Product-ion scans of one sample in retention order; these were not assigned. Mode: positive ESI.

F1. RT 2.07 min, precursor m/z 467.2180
major [>20%]: 136.0761 175.1164 265.1186 | moderate [5-20%]: 120.0792 129.1008 137.0787 287.1404 293.1132 467.2225 | minor [<5%]: 102.0556 141.0683 172.0743 266.1158 286.1391

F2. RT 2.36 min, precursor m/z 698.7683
major [>20%]: 167.0334 204.0870 274.0917 292.1024 449.2064 | moderate [5-20%]: 121.0294 126.0538 179.0335 185.0927 186.0766 197.0443 215.0564 247.1114 256.0822 275.0952 316.1336 334.1432 495.1822

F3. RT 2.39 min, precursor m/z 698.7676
major [>20%]: 167.0358 197.0456 204.0862 247.1109 274.0918 292.1022 449.2061 | moderate [5-20%]: 121.0299 126.0560 185.0929 186.0779 203.1039 214.0704 232.0829 256.0815 275.0962 316.1339 334.1426

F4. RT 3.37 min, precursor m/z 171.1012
major [>20%]: 83.0611 84.0821 110.0724 | moderate [5-20%]: 93.0463 97.0069 122.0720 | minor [<5%]: 81.0462 95.0592 167.0930

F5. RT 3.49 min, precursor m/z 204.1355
major [>20%]: 84.0821 103.0551 110.0716 120.0811 | moderate [5-20%]: 85.0855 93.0713 121.0851 129.1010 130.0861 147.1139 | minor [<5%]: 86.0972

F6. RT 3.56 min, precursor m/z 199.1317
major [>20%]: 110.0719 | moderate [5-20%]: 83.0616 84.0819 86.0979 93.0459 95.0613 130.0869 178.1339

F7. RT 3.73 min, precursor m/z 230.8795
major [>20%]: 110.0720 | moderate [5-20%]: 83.0622 84.0827 86.0983 93.0463 95.0615 111.0739 120.0818 136.0869 166.0615 181.1102 209.1019 | minor [<5%]: 103.0545 129.1035

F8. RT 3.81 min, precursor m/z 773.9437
major [>20%]: 126.0222 462.2670 480.2777 481.2810 | moderate [5-20%]: 337.2529 338.2563 355.2632 463.2707 482.2780 498.2881 | minor [<5%]: 464.2682

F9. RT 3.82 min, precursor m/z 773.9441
major [>20%]: 126.0222 462.2669 480.2776 481.2807 | moderate [5-20%]: 337.2526 338.2562 355.2630 463.2711 482.2790 498.2877 | minor [<5%]: 319.2428 356.2668 464.2682

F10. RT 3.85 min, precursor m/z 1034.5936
major [>20%]: 462.2672 480.2779 481.2812 | moderate [5-20%]: 126.0223 337.2530 355.2633 463.2704 482.2787 498.2883 | minor [<5%]: 499.2917

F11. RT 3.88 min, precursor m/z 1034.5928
major [>20%]: 462.2675 480.2779 481.2811 | moderate [5-20%]: 126.0223 337.2528 355.2633 463.2706 482.2790 498.2881 | minor [<5%]: 499.2915

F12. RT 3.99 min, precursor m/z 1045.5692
major [>20%]: 478.2623 479.2655 496.2729 514.2834 | moderate [5-20%]: 460.2511 480.2650 497.2759 515.2864 532.2949

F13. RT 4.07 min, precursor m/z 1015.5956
major [>20%]: 462.2671 463.2700 480.2775 498.2883 | moderate [5-20%]: 337.2524 464.2706 481.2795 499.2909 516.2977

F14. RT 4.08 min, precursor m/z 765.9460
major [>20%]: 337.2524 462.2666 463.2703 480.2770 | moderate [5-20%]: 319.2415 338.2571 464.2751 481.2800 498.2896 | minor [<5%]: 126.0222

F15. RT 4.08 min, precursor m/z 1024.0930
major [>20%]: 462.2670 480.2771 498.2885 | moderate [5-20%]: 337.2523 463.2703 481.2820 499.2907 516.2974 | minor [<5%]: 464.2704

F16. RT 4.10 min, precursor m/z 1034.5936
major [>20%]: 462.2675 463.2708 480.2781 498.2885 | moderate [5-20%]: 337.2531 464.2685 481.2813 499.2917 516.2990 1031.5902 1032.5936 | minor [<5%]: 482.2793

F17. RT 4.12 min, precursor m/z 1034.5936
major [>20%]: 462.2675 463.2709 480.2780 498.2885 | moderate [5-20%]: 337.2528 464.2686 481.2813 499.2915 516.2991 1031.5903 1032.5936 | minor [<5%]: 482.2795

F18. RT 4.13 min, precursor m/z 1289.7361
major [>20%]: 462.2675 463.2709 480.2781 481.2812 498.2884 499.2910 516.2994 1031.5897 1032.5919 | moderate [5-20%]: 337.2530 464.2697 482.2794 500.2904 517.3022 1033.5925 1034.5931 | minor [<5%]: 1013.5787

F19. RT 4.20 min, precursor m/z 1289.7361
major [>20%]: 462.2672 463.2703 480.2777 481.2810 498.2881 499.2912 516.2987 1031.5897 1032.5919 | moderate [5-20%]: 337.2532 464.2675 482.2800 500.2897 517.3013 1033.5923 1034.5925 | minor [<5%]: 1013.5785

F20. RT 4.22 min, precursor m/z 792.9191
major [>20%]: 337.2527 462.2670 463.2726 480.2760 500.2141 | moderate [5-20%]: 227.1426 338.2538 464.2694 481.2831 498.2890 501.2174 518.2247 554.2440 | minor [<5%]: 126.0213 208.0640 319.2427 536.2320 555.2488

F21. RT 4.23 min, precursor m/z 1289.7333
major [>20%]: 462.2672 463.2702 480.2776 481.2814 498.2885 499.2915 516.2985 1031.5894 1032.5935 | moderate [5-20%]: 337.2519 464.2691 482.2802 500.2891 517.3027 1033.5931 1034.5930 | minor [<5%]: 1013.5803

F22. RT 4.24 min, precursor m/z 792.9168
major [>20%]: 337.2526 462.2670 463.2694 480.2757 500.2138 | moderate [5-20%]: 319.2426 338.2569 464.2685 481.2823 498.2897 501.2176 518.2263 554.2451 | minor [<5%]: 126.0220 227.1428 536.2369 555.2451

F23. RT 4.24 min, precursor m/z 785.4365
major [>20%]: 337.2528 462.2671 463.2709 480.2793 520.2696 538.2809 | moderate [5-20%]: 319.2426 338.2572 395.2557 413.2668 464.2712 481.2809 484.2452 498.2882 502.2612 521.2736 539.2838 540.2856

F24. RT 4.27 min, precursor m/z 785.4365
major [>20%]: 337.2520 462.2675 463.2707 480.2766 520.2706 538.2809 539.2857 | moderate [5-20%]: 148.0039 319.2402 395.2552 413.2665 458.2401 464.2704 481.2828 484.2468 498.2890 502.2603 521.2717

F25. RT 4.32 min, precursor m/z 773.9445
major [>20%]: 337.2526 462.2673 463.2706 480.2778 | moderate [5-20%]: 338.2558 464.2685 481.2810 498.2885 | minor [<5%]: 319.2430 499.2915

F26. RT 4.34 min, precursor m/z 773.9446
major [>20%]: 337.2525 462.2670 463.2704 480.2777 | moderate [5-20%]: 338.2559 464.2681 481.2806 498.2885 | minor [<5%]: 319.2421

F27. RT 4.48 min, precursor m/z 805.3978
major [>20%]: 120.0814 187.1084 215.1022 233.1667 362.1714 363.1765 717.3242 | moderate [5-20%]: 121.0845 175.1187 188.1101 216.1042 261.1607 262.1546 317.1499 425.2147 475.2549 554.2563 698.8555

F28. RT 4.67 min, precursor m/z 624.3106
major [>20%]: 622.0285 | moderate [5-20%]: 540.0054 | minor [<5%]: 477.9887

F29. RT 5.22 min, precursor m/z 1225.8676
major [>20%]: 355.2629 373.2737 374.2767 817.5816 818.5848 | moderate [5-20%]: 356.2661 391.2837 799.5706 800.5742 819.5880 | minor [<5%]: 375.2795

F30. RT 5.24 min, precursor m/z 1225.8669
major [>20%]: 355.2629 373.2735 374.2767 817.5809 | moderate [5-20%]: 356.2661 391.2838 799.5702 818.5843 | minor [<5%]: 800.5737 819.5871

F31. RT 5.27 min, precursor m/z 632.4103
major [>20%]: 337.2517 355.2630 356.2648 447.2408 462.2655 465.2510 | moderate [5-20%]: 126.0213 199.1484 209.1329 213.1637 227.1413 319.2382 338.2547 373.2696 431.2733 448.2479 463.2708 466.2530

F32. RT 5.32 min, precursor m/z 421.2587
major [>20%]: 165.0923 197.0808 | moderate [5-20%]: 109.1016 135.1161 151.0753 154.0716 161.1359 166.0917 175.1448 198.0835 402.2597

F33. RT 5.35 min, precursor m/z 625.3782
major [>20%]: 622.0278 623.0303 | moderate [5-20%]: 540.0046 | minor [<5%]: 477.9891 558.0164

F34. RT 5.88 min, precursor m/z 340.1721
major [>20%]: 151.0754 | moderate [5-20%]: 123.0808 131.0012 149.0973 152.0773 201.1329 261.1610 269.1581 277.1805 295.1950 296.1977 313.2038 323.2264

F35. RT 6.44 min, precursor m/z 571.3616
major [>20%]: 216.0770 217.0852 247.0963 291.0860 496.3540 | moderate [5-20%]: 175.0749 218.0890 248.1012 292.0877 497.3579 | minor [<5%]: 498.3624

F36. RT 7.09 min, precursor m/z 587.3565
major [>20%]: 216.0757 217.0852 247.0954 291.0842 512.3503 513.3506 | moderate [5-20%]: 148.0028 151.0760 165.0910 175.0772 218.0897 292.0912 413.3374 426.2562 494.3391 495.3415 558.0107 | minor [<5%]: 585.3765

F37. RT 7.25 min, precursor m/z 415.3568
major [>20%]: 151.0756 | moderate [5-20%]: 109.1035 152.0796 177.0901 191.1079 205.1237 355.2165 357.2239 373.2238 | minor [<5%]: 337.2058

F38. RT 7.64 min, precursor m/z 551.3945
major [>20%]: 197.1200 206.1250 337.2046 374.2577 374.7595 | moderate [5-20%]: 95.0865 131.0016 149.0124 167.0222 243.1432 263.2361 319.1939 337.2729 338.2092 355.2152 375.2617 393.2305

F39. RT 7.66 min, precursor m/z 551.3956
major [>20%]: 149.0119 197.1187 206.1246 337.2049 374.2584 374.7580 | moderate [5-20%]: 131.0016 167.0241 243.1445 263.2350 319.1944 337.2736 338.2091 355.2184 375.2619 393.2307 | minor [<5%]: 95.0858 320.1960

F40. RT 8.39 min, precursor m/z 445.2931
major [>20%]: 151.0746 445.2918 | moderate [5-20%]: 155.0103 165.0915 177.0892 183.0439 191.1057 205.1234 331.2117 335.2581 400.3265

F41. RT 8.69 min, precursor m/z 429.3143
major [>20%]: 268.2983 326.2954 327.2930 | moderate [5-20%]: 116.0157 144.0108 162.0187 177.0320 266.2859 280.3008 309.2587 328.2793 389.2145 412.2895 429.3126 | minor [<5%]: 283.2433

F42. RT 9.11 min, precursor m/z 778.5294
major [>20%]: 126.0226 337.2523 355.2628 462.2665 463.2727 480.2768 | moderate [5-20%]: 161.1344 300.1207 309.2565 319.2421 338.2553 356.2633 373.2719 449.3191 464.2775 481.2816 482.2789 498.2851

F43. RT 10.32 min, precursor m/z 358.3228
major [>20%]: 219.1745 220.1792 273.2214 | moderate [5-20%]: 115.9650 161.0968 163.1082 203.1430 204.1438 205.1561 217.1578 233.1855 315.2661 343.2968

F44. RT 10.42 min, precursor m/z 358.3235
major [>20%]: 219.1740 | moderate [5-20%]: 161.0966 203.1423 205.1599 217.1577 220.1765 273.2217 343.3002

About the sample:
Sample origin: Mus musculus
Mass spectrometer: impact
Study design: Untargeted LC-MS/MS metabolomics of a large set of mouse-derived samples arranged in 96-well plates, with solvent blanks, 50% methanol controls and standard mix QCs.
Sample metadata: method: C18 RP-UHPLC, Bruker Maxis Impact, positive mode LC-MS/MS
